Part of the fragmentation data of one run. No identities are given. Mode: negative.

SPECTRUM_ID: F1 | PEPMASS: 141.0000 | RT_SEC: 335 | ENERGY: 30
mz;Abund %
83.7901;90
114.4748;86
125.2095;85
125.8439;100

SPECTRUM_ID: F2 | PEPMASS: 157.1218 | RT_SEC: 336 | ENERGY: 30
mz;Abund %
73.0747;2
75.0072;6
89.0227;3
93.0524;11
96.9750;3
98.9379;14
113.0951;6
113.9247;73
157.1218;100

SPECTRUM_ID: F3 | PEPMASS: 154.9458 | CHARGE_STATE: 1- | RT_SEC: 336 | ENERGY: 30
mz;Abund %
72.9914;2
80.9905;1
114.8730;1
123.0173;1
154.9457;100

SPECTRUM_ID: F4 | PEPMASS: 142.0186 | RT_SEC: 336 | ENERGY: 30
mz;Abund %
142.0392;100

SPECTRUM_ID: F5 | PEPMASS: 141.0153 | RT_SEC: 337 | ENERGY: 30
mz;Abund %
118.3717;100

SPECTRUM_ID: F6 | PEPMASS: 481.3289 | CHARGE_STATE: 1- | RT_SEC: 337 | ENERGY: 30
mz;Abund %
72.7347;84
89.8266;73
98.0937;86
139.5369;100
201.3605;94
206.9687;100

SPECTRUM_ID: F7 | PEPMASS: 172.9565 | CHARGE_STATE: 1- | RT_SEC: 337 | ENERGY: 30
mz;Abund %
154.9458;100
172.9565;20

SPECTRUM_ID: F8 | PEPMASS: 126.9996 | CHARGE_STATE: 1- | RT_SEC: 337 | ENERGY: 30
mz;Abund %
91.1446;100

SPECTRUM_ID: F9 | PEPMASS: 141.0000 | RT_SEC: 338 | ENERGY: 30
mz;Abund %
83.4733;84
105.9277;100
117.1260;88
127.0080;91

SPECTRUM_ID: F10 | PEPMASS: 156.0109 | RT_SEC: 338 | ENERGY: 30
mz;Abund %
78.9718;1
79.9796;3
92.0490;44
156.0109;100

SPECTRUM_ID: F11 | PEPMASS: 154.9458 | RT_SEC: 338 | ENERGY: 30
mz;Abund %
72.9914;5
149.0389;1
149.1322;1
154.9458;100

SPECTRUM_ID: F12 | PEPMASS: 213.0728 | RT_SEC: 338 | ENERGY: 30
mz;Abund %
92.0489;14
93.0524;18
136.0423;15
137.0452;7
140.9996;13
142.0033;20
146.0960;5
147.0994;43
148.1111;10
149.1150;100
156.0110;11
157.0141;14

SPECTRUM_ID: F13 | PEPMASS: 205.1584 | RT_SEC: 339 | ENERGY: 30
mz;Abund %
97.3543;1
107.8487;2
175.6074;2
205.1585;100

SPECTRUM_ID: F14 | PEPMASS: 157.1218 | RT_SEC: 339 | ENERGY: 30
mz;Abund %
75.0071;6
93.0524;13
96.9745;4
98.9373;20
113.0947;4
113.9246;84
157.1219;100

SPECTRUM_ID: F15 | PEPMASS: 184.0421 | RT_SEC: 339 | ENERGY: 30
mz;Abund %
81.0401;2
95.0473;2
166.0315;10
184.0421;100

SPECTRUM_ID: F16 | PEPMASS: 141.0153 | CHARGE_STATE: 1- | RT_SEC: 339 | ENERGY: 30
mz;Abund %
71.3874;93
97.8011;92
126.8191;88
130.8170;83
131.9795;100

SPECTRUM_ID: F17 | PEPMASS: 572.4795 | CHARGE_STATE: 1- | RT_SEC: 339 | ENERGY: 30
mz;Abund %
94.9433;85
289.3588;100
322.8929;98
356.4292;94
369.9270;95

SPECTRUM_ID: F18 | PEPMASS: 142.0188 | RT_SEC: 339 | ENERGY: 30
mz;Abund %
70.2348;82
89.4046;92
94.9166;89
138.8795;100

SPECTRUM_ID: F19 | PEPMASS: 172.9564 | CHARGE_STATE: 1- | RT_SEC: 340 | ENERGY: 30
mz;Abund %
154.9458;100
172.9564;20

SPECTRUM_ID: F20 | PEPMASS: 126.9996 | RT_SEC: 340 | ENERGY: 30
mz;Abund %
75.8917;100

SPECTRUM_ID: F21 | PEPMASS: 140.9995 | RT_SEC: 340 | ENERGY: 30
mz;Abund %
70.7244;100

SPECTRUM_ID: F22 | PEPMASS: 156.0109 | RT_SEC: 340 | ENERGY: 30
mz;Abund %
78.9718;2
79.9794;3
92.0489;45
156.0109;100

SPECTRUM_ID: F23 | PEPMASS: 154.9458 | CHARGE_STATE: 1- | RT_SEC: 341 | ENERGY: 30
mz;Abund %
72.9915;5
89.0463;1
111.0992;1
124.9969;1
138.1252;1
154.9458;100

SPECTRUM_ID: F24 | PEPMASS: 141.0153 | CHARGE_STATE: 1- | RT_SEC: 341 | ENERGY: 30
mz;Abund %
90.1241;100
93.4707;96
121.5128;88
123.4188;85
126.9941;91

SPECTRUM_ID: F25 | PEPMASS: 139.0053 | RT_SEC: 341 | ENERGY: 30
mz;Abund %
70.3974;5
71.3378;4
72.9304;4
74.7935;4
82.3118;5
96.9584;100
139.0051;29

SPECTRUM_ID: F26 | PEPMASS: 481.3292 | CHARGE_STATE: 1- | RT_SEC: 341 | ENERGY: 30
mz;Abund %
82.0903;67
98.0949;68
218.2177;72
311.2486;100
311.7834;75
363.9154;75

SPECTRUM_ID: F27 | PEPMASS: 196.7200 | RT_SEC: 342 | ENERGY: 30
mz;Abund %
78.9408;54
150.5080;71
154.9463;74
176.9275;100

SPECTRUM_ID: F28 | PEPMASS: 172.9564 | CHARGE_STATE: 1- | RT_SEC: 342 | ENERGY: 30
mz;Abund %
76.9685;2
154.9458;100
172.9564;20

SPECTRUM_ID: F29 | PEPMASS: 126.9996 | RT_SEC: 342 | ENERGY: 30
mz;Abund %
70.6806;100
109.0800;98

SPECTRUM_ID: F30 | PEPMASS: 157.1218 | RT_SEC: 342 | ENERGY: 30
mz;Abund %
75.0073;4
93.0523;6
98.9376;12
113.9246;62
157.1218;100

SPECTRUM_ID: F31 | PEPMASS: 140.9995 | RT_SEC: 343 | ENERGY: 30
mz;Abund %
71.9294;85
76.9283;100
77.9014;65
81.1009;80
92.0090;82
95.8909;77
107.9732;79
119.0441;77
136.1411;73

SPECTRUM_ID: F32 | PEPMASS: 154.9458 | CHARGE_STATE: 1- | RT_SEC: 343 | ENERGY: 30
mz;Abund %
71.0798;1
72.9915;5
89.1211;1
108.1144;1
154.9458;100

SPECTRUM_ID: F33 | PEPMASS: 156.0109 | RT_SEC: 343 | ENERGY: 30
mz;Abund %
78.9715;1
79.9797;2
92.0489;45
156.0109;100

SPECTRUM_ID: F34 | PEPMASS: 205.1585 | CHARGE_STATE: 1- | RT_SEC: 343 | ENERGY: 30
mz;Abund %
147.1081;1
188.9792;2
205.1585;100

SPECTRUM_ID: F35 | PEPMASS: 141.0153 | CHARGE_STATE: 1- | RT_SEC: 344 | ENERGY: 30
mz;Abund %
80.5280;100
87.8735;94
89.8329;87
97.5370;93

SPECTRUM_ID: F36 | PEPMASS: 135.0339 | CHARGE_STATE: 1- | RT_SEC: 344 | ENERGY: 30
mz;Abund %
134.8634;100
134.8907;81

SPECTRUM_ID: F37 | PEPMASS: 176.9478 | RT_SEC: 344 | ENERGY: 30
mz;Abund %
94.9790;9
156.9414;100
158.9379;10
176.9480;16

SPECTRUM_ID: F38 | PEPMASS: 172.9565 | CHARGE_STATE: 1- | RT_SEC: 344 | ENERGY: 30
mz;Abund %
154.9457;100
172.9564;19

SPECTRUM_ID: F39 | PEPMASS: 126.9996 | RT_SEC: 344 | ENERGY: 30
mz;Abund %
76.1828;95
124.3783;100

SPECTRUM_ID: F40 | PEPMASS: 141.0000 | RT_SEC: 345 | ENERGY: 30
mz;Abund %
83.6109;87
97.1708;83
120.5224;100

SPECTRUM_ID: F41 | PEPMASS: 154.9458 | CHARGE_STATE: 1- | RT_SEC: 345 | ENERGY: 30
mz;Abund %
72.9916;4
97.0663;1
147.0544;1
154.9458;100

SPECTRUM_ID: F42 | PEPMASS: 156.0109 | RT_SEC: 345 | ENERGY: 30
mz;Abund %
78.9718;1
79.9794;3
92.0490;49
156.0109;100

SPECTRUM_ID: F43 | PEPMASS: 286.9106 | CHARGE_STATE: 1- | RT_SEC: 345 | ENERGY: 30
mz;Abund %
199.4137;6
214.9138;7
232.9235;100

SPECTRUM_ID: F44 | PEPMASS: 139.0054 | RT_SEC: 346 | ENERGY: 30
mz;Abund %
81.3756;5
96.9585;100
134.8737;5
139.0056;31

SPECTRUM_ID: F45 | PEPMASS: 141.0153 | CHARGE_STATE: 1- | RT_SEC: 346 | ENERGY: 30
mz;Abund %
93.6940;100
114.0066;80

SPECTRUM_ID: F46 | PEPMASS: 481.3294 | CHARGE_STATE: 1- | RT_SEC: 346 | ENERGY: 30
mz;Abund %
197.1763;100
197.1988;62
304.2196;33
336.3505;23

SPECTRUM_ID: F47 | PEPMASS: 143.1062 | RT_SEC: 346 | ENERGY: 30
mz;Abund %
88.8435;53
143.1065;100

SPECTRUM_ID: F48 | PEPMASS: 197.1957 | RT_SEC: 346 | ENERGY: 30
mz;Abund %
70.7322;52
75.5295;52
82.2121;65
114.3957;56
138.5307;54
139.0053;68
150.1014;56
154.9456;100

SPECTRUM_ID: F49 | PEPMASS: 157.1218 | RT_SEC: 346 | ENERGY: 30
mz;Abund %
75.0073;5
93.0522;6
98.9378;13
113.9247;75
157.1219;100

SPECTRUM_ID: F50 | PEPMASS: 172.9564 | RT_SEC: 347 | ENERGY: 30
mz;Abund %
154.9458;100
172.9564;20

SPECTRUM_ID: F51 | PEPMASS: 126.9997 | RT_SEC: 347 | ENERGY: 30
mz;Abund %
107.5187;95
116.5581;83
117.3065;100
123.6923;96

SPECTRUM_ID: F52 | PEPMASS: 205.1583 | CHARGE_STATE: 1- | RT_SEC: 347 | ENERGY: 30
mz;Abund %
71.6012;1
97.9367;1
101.5700;1
106.1786;2
146.4892;2
163.3682;1
205.1585;100

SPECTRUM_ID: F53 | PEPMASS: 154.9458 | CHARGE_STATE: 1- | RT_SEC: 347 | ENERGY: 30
mz;Abund %
70.4856;1
72.9915;5
81.3218;1
122.1265;1
129.1978;1
154.9458;100

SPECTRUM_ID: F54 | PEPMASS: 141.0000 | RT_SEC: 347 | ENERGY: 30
mz;Abund %
105.0838;100
120.3602;94
121.6738;94

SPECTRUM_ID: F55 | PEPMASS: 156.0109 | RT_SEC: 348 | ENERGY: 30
mz;Abund %
78.9719;1
79.9793;4
92.0490;48
156.0109;100

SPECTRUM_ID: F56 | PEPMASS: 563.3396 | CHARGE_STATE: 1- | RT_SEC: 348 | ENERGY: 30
mz;Abund %
493.2613;100
563.3368;3

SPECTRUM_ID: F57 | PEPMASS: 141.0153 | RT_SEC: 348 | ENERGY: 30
mz;Abund %
71.0278;95
73.5671;79
77.0667;94
88.5575;80
91.4042;100
125.4834;83

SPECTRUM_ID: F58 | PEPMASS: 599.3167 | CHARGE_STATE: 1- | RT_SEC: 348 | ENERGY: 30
mz;Abund %
101.3479;16
109.0186;18
130.8591;17
201.7232;40
221.3575;19
493.2614;100

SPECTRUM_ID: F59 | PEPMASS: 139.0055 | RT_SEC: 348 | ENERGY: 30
mz;Abund %
76.9228;6
77.0084;6
96.9585;100
139.0055;34

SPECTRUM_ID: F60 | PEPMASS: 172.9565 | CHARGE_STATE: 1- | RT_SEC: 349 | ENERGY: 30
mz;Abund %
154.9458;100
172.9564;20

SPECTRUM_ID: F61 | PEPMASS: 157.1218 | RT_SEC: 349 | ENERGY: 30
mz;Abund %
75.0071;10
93.0523;4
98.9375;18
113.9247;66
119.0345;3
157.1219;100

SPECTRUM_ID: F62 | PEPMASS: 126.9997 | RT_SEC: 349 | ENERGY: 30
mz;Abund %
84.7970;100

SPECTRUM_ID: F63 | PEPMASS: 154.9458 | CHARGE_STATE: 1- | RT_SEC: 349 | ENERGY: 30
mz;Abund %
72.9914;2
154.9458;100

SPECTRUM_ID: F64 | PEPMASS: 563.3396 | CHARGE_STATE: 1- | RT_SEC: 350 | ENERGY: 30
mz;Abund %
493.2614;100
563.3396;4

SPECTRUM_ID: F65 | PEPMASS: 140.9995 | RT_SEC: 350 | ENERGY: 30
mz;Abund %
72.9748;89
79.0817;73
82.9929;90
92.8888;81
92.9204;93
93.8986;100
95.8636;82
96.9155;81
102.0115;92
109.9428;94
112.0441;89
115.8453;95
123.1312;97
137.9948;90

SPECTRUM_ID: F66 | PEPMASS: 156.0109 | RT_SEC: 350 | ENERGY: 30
mz;Abund %
78.9715;2
79.9794;3
92.0489;44
156.0109;100

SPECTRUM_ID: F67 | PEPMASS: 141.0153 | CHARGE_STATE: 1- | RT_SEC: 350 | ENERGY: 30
mz;Abund %
80.6127;100
111.1732;91
115.0903;93

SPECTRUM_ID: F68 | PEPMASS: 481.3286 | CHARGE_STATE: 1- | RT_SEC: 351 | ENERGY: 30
mz;Abund %
102.0239;78
203.1421;100
233.2681;97
239.8845;78
308.9645;83
382.0931;83
429.7697;80

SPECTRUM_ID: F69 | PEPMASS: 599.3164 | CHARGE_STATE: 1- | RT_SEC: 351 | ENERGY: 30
mz;Abund %
86.4538;15
141.7092;17
163.4205;16
201.3068;23
201.3265;17
235.0549;18
239.5383;16
493.2600;100

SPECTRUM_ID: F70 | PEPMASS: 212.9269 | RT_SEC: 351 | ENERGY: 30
mz;Abund %
92.0489;14
93.0522;16
136.0426;14
137.0455;9
141.0002;14
142.0033;18
147.0995;44
148.1117;7
149.1150;100
156.0111;9
157.0146;13

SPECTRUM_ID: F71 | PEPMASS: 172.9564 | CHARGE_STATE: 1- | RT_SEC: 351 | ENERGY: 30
mz;Abund %
76.9683;2
154.9458;100
172.9564;21

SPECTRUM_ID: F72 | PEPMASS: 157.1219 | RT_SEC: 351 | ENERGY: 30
mz;Abund %
75.0072;5
87.9398;2
92.0487;4
93.0522;11
98.9375;14
113.9246;74
157.1219;100

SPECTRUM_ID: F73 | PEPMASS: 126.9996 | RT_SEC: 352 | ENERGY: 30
mz;Abund %
81.8462;100

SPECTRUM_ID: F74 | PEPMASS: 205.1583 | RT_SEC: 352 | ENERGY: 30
mz;Abund %
70.6601;2
125.4607;1
134.9548;1
202.4011;2
202.4200;2
205.1585;100

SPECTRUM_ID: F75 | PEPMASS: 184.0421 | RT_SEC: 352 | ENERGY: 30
mz;Abund %
76.9688;4
151.0320;3
166.0320;13
184.0420;100

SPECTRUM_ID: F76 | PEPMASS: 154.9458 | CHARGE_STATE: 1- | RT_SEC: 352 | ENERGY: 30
mz;Abund %
72.9912;5
154.9458;100

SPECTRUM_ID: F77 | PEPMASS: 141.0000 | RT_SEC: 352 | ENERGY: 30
mz;Abund %
72.3216;87
78.7957;100
81.7791;80
83.8043;79
83.8100;86
93.5131;83
95.8307;89
115.8504;79

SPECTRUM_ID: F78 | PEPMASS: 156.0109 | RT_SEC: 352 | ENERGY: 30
mz;Abund %
78.9718;1
79.9795;4
92.0490;43
102.1423;1
156.0109;100

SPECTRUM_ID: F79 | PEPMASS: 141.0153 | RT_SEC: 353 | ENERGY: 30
mz;Abund %
79.3271;69
141.0190;100

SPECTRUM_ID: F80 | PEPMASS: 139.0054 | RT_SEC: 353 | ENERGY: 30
mz;Abund %
96.9584;100
101.9057;3
116.5501;4
139.0060;31

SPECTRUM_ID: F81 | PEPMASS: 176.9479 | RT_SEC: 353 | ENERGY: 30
mz;Abund %
94.9790;9
156.9414;100
158.9381;9
176.9479;18

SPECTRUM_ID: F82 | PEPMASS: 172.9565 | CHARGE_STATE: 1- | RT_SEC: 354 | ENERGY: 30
mz;Abund %
154.9458;100
172.9564;19

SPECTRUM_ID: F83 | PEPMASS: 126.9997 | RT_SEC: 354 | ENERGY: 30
mz;Abund %
97.9481;100
111.0373;90
117.1552;88

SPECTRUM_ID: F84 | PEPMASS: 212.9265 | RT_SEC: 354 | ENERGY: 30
mz;Abund %
92.0489;17
93.0522;18
136.0418;17
137.0453;8
140.9999;15
142.0035;21
147.0994;48
148.1116;8
149.1151;100
156.0110;7
157.0142;14

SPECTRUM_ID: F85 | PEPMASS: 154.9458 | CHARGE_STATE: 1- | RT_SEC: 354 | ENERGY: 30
mz;Abund %
72.0297;1
72.4240;1
72.9915;4
111.8040;1
154.9458;100

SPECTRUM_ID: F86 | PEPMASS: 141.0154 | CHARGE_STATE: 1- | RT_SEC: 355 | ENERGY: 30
mz;Abund %
70.4690;92
70.4734;94
79.6130;85
101.3407;100
107.7827;96

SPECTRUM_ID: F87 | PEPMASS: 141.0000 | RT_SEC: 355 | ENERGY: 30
mz;Abund %
70.6724;99
94.6667;100

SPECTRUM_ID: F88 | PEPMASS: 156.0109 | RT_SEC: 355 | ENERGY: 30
mz;Abund %
78.9716;3
79.9794;1
92.0490;48
156.0110;100

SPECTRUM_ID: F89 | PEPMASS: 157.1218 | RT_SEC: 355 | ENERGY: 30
mz;Abund %
75.0069;6
93.0523;12
96.9747;3
98.9374;21
113.0949;3
113.9247;82
114.9324;3
157.1218;100

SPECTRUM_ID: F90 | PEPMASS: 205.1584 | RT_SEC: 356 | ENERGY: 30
mz;Abund %
90.4624;2
182.0643;2
199.3959;2
203.1527;2
205.1584;100

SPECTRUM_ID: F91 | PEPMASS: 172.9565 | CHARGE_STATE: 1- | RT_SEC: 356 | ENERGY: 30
mz;Abund %
76.9684;2
154.9457;100
172.9564;20

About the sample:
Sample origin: Homo sapiens
Acquired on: Thermo Q Exactive Plus Orbitrap
Study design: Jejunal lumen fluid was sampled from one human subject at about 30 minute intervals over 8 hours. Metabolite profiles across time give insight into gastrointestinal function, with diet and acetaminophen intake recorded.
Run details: material: jejunum lumen supernatant; time: time point 6; method: CSH, negative mode; factor: Time point 6
Title: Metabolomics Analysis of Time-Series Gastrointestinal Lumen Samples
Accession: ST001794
